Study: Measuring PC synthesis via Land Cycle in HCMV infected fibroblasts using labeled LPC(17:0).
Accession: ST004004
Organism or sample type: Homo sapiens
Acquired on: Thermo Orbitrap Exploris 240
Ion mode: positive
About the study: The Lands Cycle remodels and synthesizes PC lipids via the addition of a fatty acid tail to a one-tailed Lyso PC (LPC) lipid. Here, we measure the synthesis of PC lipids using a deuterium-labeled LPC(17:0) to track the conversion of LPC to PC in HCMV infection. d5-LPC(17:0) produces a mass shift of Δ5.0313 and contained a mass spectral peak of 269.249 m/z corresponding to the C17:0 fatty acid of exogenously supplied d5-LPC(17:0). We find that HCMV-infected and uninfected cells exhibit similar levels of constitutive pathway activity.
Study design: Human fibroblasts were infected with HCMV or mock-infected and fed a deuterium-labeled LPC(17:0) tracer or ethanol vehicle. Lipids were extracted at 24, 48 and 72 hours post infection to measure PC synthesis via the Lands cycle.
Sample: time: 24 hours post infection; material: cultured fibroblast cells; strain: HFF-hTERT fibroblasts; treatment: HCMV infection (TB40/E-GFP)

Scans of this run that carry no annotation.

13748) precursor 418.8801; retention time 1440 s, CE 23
59.5033 (28), 64.4369 (26), 111.5181 (30), 113.7792 (24), 114.1668 (26), 120.4694 (26), 123.2032 (26), 146.4646 (26), 189.9459 (34), 202.0777 (100), 304.4284 (27), 350.8925 (38), 355.6111 (30)

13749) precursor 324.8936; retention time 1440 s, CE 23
82.9399 (22), 90.9587 (19), 100.9313 (24), 142.1796 (22), 146.9453 (20), 152.8383 (21), 189.2415 (20), 202.0777 (100), 291.9249 (23), 321.1016 (22)

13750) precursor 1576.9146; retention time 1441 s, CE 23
202.0782 (100), 203.0854 (29), 269.5369 (26), 343.5987 (29), 501.0871 (27), 1421.2213 (30), 1483.9602 (29)

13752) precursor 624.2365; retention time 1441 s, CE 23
159.1356 (28), 192.1445 (25), 192.1549 (24), 202.0779 (100), 225.0433 (26), 239.0950 (33), 244.7763 (23), 541.9545 (28)

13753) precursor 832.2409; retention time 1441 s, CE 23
145.9371 (8), 202.0781 (32), 203.0807 (8), 221.0854 (13), 239.0954 (25), 253.7504 (10), 281.0510 (20), 299.0622 (29), 355.0697 (100), 384.2417 (8), 415.0369 (15), 474.8785 (9), 480.2969 (8), 503.1068 (10)

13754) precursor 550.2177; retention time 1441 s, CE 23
63.0403 (22), 184.8921 (20), 202.0775 (100), 203.0812 (29), 242.0924 (22), 460.9077 (23)

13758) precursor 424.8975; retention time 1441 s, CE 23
156.9548 (23), 162.8019 (21), 202.0778 (100), 203.0814 (27), 240.7358 (28), 382.1794 (22)

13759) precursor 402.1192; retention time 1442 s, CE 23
82.0700 (21), 149.9915 (22), 202.0772 (100), 351.0989 (25)

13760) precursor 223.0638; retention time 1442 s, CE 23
56.0728 (18), 145.8649 (21), 202.0779 (100), 223.0635 (98)

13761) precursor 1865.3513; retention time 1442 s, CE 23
167.1352 (20), 189.6487 (19), 202.0776 (100), 303.5878 (21), 313.2009 (21), 354.3981 (20), 532.0988 (21), 589.2825 (22)

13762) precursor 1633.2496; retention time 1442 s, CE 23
159.6706 (33), 202.0782 (100), 203.8613 (27), 208.3210 (28), 260.6151 (29), 307.2834 (29), 413.4970 (27), 534.8240 (36), 874.4330 (31)

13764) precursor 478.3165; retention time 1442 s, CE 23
110.9725 (25), 202.0776 (100), 312.8821 (22), 312.9690 (24), 316.8724 (23)

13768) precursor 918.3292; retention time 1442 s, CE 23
155.8399 (19), 202.0778 (100), 202.0989 (19), 202.7617 (19), 230.0865 (18), 347.7558 (24), 496.0461 (24), 564.1491 (26), 587.1528 (19), 633.6910 (20)

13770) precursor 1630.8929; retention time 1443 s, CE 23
182.9378 (24), 202.0781 (100), 218.0849 (24), 243.8325 (28), 362.5067 (29), 457.5772 (29), 597.6542 (27), 605.8278 (28), 640.8132 (25), 651.9757 (32), 663.4626 (26), 858.2668 (25), 1136.9296 (30), 1482.7759 (28)

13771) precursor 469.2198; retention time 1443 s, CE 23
90.0134 (23), 169.1154 (22), 202.0776 (100), 203.0813 (22), 203.1780 (24), 320.1983 (23), 469.2200 (65)

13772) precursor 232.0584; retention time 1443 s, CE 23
81.0766 (17), 119.1184 (19), 136.8300 (18), 148.8977 (23), 202.0779 (100), 232.0579 (44)

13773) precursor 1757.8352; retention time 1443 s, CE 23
155.8777 (26), 163.5529 (31), 171.0733 (28), 202.0781 (100), 344.1029 (32), 1130.8572 (36)

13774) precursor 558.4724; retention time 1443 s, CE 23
78.9887 (34), 86.9436 (29), 202.0779 (100), 207.9781 (34), 217.0926 (28), 345.9256 (30), 372.3193 (34), 389.8983 (27), 420.0326 (30), 501.1017 (30), 535.7308 (32)

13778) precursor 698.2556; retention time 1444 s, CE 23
80.9564 (34), 90.9711 (33), 175.8721 (28), 202.0777 (100), 239.0958 (43), 268.0684 (31), 295.1044 (53), 335.1690 (33), 369.1226 (42), 460.1103 (37)

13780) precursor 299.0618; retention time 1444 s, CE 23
72.0594 (15), 134.9482 (17), 202.0777 (100), 203.0851 (15)

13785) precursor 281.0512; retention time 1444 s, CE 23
72.1005 (23), 170.1247 (24), 202.0777 (100), 203.0816 (32), 218.2570 (27), 281.0515 (63)

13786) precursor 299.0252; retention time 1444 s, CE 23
136.9613 (23), 202.0776 (100), 244.1855 (24), 250.7965 (23)

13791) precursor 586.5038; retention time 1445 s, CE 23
69.9981 (19), 85.9522 (22), 202.0778 (100), 203.0828 (20), 357.2485 (18)

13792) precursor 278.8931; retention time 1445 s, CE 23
134.9280 (22), 202.0772 (100), 203.0857 (27), 212.2642 (22)

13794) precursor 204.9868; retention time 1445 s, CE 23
49.0525 (15), 88.9779 (19), 126.1653 (14), 158.0474 (13), 202.0773 (67), 204.9868 (100)

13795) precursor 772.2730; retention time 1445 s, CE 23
115.9591 (23), 202.0777 (100), 217.9983 (23), 328.6762 (21), 475.5296 (22), 602.4518 (22)

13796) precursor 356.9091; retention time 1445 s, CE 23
91.0575 (22), 202.0775 (100), 215.9680 (25), 287.0070 (64)

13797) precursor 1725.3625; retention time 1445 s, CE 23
154.9738 (24), 173.3377 (28), 202.0780 (100), 268.9451 (28), 285.8293 (24), 310.6481 (28), 324.4593 (29), 367.6556 (27), 956.4565 (26), 1545.7333 (28), 1630.6675 (26), 1659.9539 (29)

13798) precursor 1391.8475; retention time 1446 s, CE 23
202.0781 (100), 203.0819 (31), 216.1272 (30), 236.7538 (26), 493.3975 (27), 524.1304 (26), 730.1219 (28), 868.1364 (27)

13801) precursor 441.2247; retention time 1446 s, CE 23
90.1234 (4), 163.1714 (4), 202.0777 (22), 405.8207 (4), 441.2243 (100)
